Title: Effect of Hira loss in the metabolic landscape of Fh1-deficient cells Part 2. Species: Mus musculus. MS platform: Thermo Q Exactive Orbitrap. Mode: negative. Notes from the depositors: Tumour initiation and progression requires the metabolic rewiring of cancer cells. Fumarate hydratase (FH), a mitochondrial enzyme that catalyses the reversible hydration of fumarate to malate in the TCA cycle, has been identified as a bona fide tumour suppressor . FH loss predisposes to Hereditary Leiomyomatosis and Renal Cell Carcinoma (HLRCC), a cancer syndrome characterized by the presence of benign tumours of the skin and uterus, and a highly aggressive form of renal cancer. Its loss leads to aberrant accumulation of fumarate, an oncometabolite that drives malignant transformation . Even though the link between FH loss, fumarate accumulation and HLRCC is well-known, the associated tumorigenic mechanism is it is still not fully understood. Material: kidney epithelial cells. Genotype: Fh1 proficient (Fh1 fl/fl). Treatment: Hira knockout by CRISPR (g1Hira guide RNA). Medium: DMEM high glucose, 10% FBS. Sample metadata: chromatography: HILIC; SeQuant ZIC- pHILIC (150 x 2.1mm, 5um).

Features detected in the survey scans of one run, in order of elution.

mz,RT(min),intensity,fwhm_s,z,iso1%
95.025,3.51,7.6e4,81,-,-
89.016,3.53,2.0e5,12,-,-
112.041,3.53,1.9e5,25,-,-
89.029,3.53,1.6e5,12,-,-
89.017,3.53,1.4e5,7,-,-
170.997,3.55,9.6e5,34,-,-
89.021,3.55,2.0e5,12,-,-
302.001,3.55,2.0e5,28,-,-
89.047,3.55,1.5e5,11,-,-
89.043,3.55,6.6e4,55,-,-
186.046,3.58,3.0e5,12,-,-
221.012,3.58,1.9e5,12,-,-
219.165,3.58,1.2e5,58,-,-
343.064,3.58,1.1e5,23,-,-
194.906,3.58,1.0e5,16,-,-
269.103,3.58,8.7e4,18,-,-
338.037,3.60,4.7e5,14,1,14
381.204,3.60,2.2e5,19,-,-
184.061,3.60,2.1e5,25,-,-
83.025,3.60,8.0e4,12,-,-
393.109,3.60,7.6e4,6,-,-
164.058,3.60,7.4e4,10,-,-
190.051,3.60,7.0e4,7,-,-
140.072,3.62,3.8e5,30,-,-
235.073,3.62,3.5e5,10,-,-
128.030,3.62,1.1e5,15,-,-
328.156,3.62,9.3e4,18,-,-
243.087,3.62,8.2e4,19,-,-
259.130,3.62,8.0e4,21,-,-
461.161,3.62,7.8e4,14,-,-
174.056,3.62,7.7e4,7,-,-
380.187,3.62,7.5e4,14,-,-
312.146,3.62,7.0e4,13,-,-
142.917,3.62,6.9e4,44,-,-
218.046,3.62,6.6e4,10,-,-
204.064,3.64,3.1e5,12,-,-
329.151,3.64,1.7e5,7,-,-
386.183,3.64,1.7e5,15,-,-
310.130,3.64,1.5e5,15,-,-
538.194,3.64,1.3e5,9,-,-
286.138,3.64,1.1e5,16,-,-
219.186,3.64,1.1e5,34,-,-
215.093,3.64,1.0e5,28,-,-
148.062,3.64,9.6e4,15,-,-
330.131,3.64,9.2e4,13,-,-
288.986,3.64,9.1e4,11,-,-
235.121,3.64,9.0e4,17,-,-
139.023,3.64,8.8e4,88,-,-
586.249,3.64,8.0e4,6,-,-
239.112,3.64,7.6e4,17,-,-
292.141,3.64,7.2e4,7,-,-
192.067,3.64,7.0e4,11,-,-
351.133,3.66,7.7e5,10,1,21
375.160,3.66,5.2e5,11,1,18
222.044,3.66,4.4e5,10,-,-
135.066,3.66,4.0e5,5,-,-
353.116,3.66,3.0e5,12,-,-
315.097,3.66,2.9e5,16,-,-
89.015,3.66,1.9e5,17,-,-
249.049,3.66,1.8e5,11,-,-
173.093,3.66,1.7e5,12,-,-
533.231,3.66,1.7e5,21,-,-
115.921,3.66,1.7e5,18,-,-
562.221,3.66,1.4e5,9,-,-
265.148,3.66,1.4e5,17,-,-
139.007,3.66,1.4e5,16,-,-
188.093,3.66,1.3e5,21,-,-
391.126,3.66,1.1e5,10,-,-
248.054,3.66,1.1e5,12,-,-
207.078,3.66,1.1e5,6,-,-
260.060,3.66,1.0e5,12,-,-
342.135,3.66,9.9e4,16,-,-
244.119,3.66,9.9e4,14,-,-
316.140,3.66,8.9e4,14,-,-
233.084,3.66,8.4e4,11,-,-
194.119,3.66,8.0e4,14,-,-
211.061,3.66,7.8e4,50,-,-
242.104,3.66,7.7e4,19,-,-
117.046,3.66,7.6e4,16,-,-
440.165,3.66,6.6e4,6,-,-
73.030,3.68,8.4e5,20,-,-
217.083,3.68,7.6e5,13,1,10
201.088,3.68,4.7e5,11,-,-
408.142,3.68,3.9e5,10,1,22
165.069,3.68,2.0e5,11,-,-
80.917,3.68,1.5e5,78,-,-
356.160,3.68,1.4e5,12,-,-
128.030,3.68,1.3e5,19,-,-
189.077,3.68,8.4e4,19,-,-
284.031,3.68,7.8e4,14,-,-
230.115,3.68,7.6e4,9,-,-
72.009,3.68,7.5e4,15,-,-
330.171,3.68,7.1e4,69,-,-
346.151,3.68,6.6e4,11,-,-
413.168,3.68,6.5e4,11,-,-
306.058,3.70,2.4e5,13,-,-
243.062,3.70,1.9e5,11,-,-
229.083,3.70,1.4e5,10,-,-
164.082,3.70,1.2e5,11,-,-
421.169,3.70,7.6e4,57,-,-
130.087,3.72,6.7e5,12,-,-
372.105,3.72,4.0e5,13,1,15
204.088,3.72,1.7e5,13,-,-
223.039,3.72,1.4e5,11,-,-
303.145,3.72,9.1e4,29,-,-
316.100,3.72,7.1e4,6,-,-
239.040,3.72,6.7e4,11,-,-
410.158,3.74,1.3e5,10,-,-
366.167,3.74,1.2e5,19,-,-
320.123,3.74,7.4e4,21,-,-
374.121,3.76,1.5e5,10,-,-
245.078,3.76,1.2e5,10,-,-
257.078,3.76,8.6e4,15,-,-
156.963,3.78,1.0e5,9,-,-
91.040,3.80,4.5e5,29,-,-
146.046,3.83,6.8e5,19,1,5
253.217,3.83,7.4e4,18,-,-
117.019,3.85,5.1e5,115,-,-
71.014,3.85,9.9e4,114,-,-
215.047,3.85,7.8e4,13,-,-
328.046,3.85,7.4e4,14,-,-
279.060,3.87,1.9e5,14,-,-
190.010,3.87,1.0e5,13,-,-
308.074,3.87,7.4e4,19,-,-
85.030,3.93,5.7e5,20,-,-
101.064,3.93,7.7e4,20,-,-
73.030,3.95,7.9e5,22,-,-
251.032,3.95,2.0e5,13,-,-
83.025,3.97,9.2e4,5,-,-
161.914,3.97,7.3e4,16,-,-
445.203,3.97,7.1e4,23,-,-
106.041,3.97,6.7e4,18,-,-
569.143,4.00,1.3e5,10,-,-
654.120,4.00,8.7e4,9,-,-
358.054,4.02,1.5e5,10,-,-
443.032,4.02,1.0e5,9,-,-
444.199,4.04,3.1e5,20,-,-
300.120,4.04,2.9e5,21,1,16
484.165,4.04,1.7e5,16,1,26
124.984,4.04,1.4e5,18,-,-
209.949,4.04,1.2e5,10,-,-
356.172,4.04,1.1e5,19,-,-
222.765,4.04,8.2e4,16,-,-
224.763,4.04,8.0e4,18,-,-
509.079,4.04,7.8e4,8,-,-
530.180,4.06,8.3e5,18,1,33
130.095,4.06,1.5e5,8,-,-
234.995,4.06,7.9e4,13,-,-
424.101,4.08,1.7e5,13,-,-
116.072,4.08,9.4e4,111,-,-
635.190,4.08,8.5e4,10,-,-
226.084,4.08,8.2e4,15,-,-
355.188,4.08,6.6e4,22,-,-
467.184,4.10,5.0e5,20,1,31
235.954,4.10,1.5e5,18,-,-
93.019,4.10,1.4e5,180,-,-
364.038,4.10,1.1e5,11,-,-
247.094,4.12,2.3e5,15,-,-
575.126,4.12,1.0e5,9,-,-
130.081,4.14,1.8e5,18,-,-
236.060,4.14,1.7e5,15,-,-
449.178,4.14,9.1e4,15,-,-
152.002,4.14,8.1e4,16,-,-
170.028,4.14,6.8e4,91,-,-
213.013,4.16,7.3e5,18,-,-
280.079,4.16,2.7e5,14,-,-
128.019,4.16,2.7e5,6,-,-
551.215,4.16,6.9e4,11,-,-
111.020,4.18,4.7e5,6,-,-
129.056,4.18,4.0e5,8,-,-
191.031,4.18,3.4e5,13,-,-
177.034,4.18,1.4e5,18,-,-
491.152,4.18,1.1e5,18,-,-
130.073,4.18,1.1e5,16,-,-
130.077,4.18,7.6e4,7,-,-
459.083,4.18,7.3e4,13,-,-
73.030,4.20,8.2e5,13,-,-
98.025,4.20,7.2e5,35,-,-
128.030,4.20,6.7e5,6,-,-
115.040,4.20,5.5e5,77,-,-
158.082,4.20,2.1e5,16,-,-
301.042,4.20,1.7e5,24,-,-
307.167,4.20,1.0e5,15,-,-
298.047,4.20,7.2e4,11,-,-
128.039,4.23,6.1e5,19,-,-
129.032,4.23,5.3e5,9,-,-
128.050,4.23,3.8e5,10,-,-
218.086,4.23,2.7e5,18,-,-
128.075,4.23,2.2e5,16,-,-
128.047,4.23,1.5e5,20,-,-
196.073,4.23,1.1e5,11,-,-
128.010,4.23,8.5e4,6,-,-
101.064,4.23,7.8e4,38,-,-
642.176,4.23,7.4e4,15,-,-
251.149,4.23,6.9e4,10,-,-
490.148,4.25,6.0e5,18,-,-
87.009,4.25,4.7e5,238,-,-
129.056,4.25,4.4e5,5,-,-
176.056,4.25,3.8e5,18,-,-
550.212,4.25,2.7e5,21,-,-
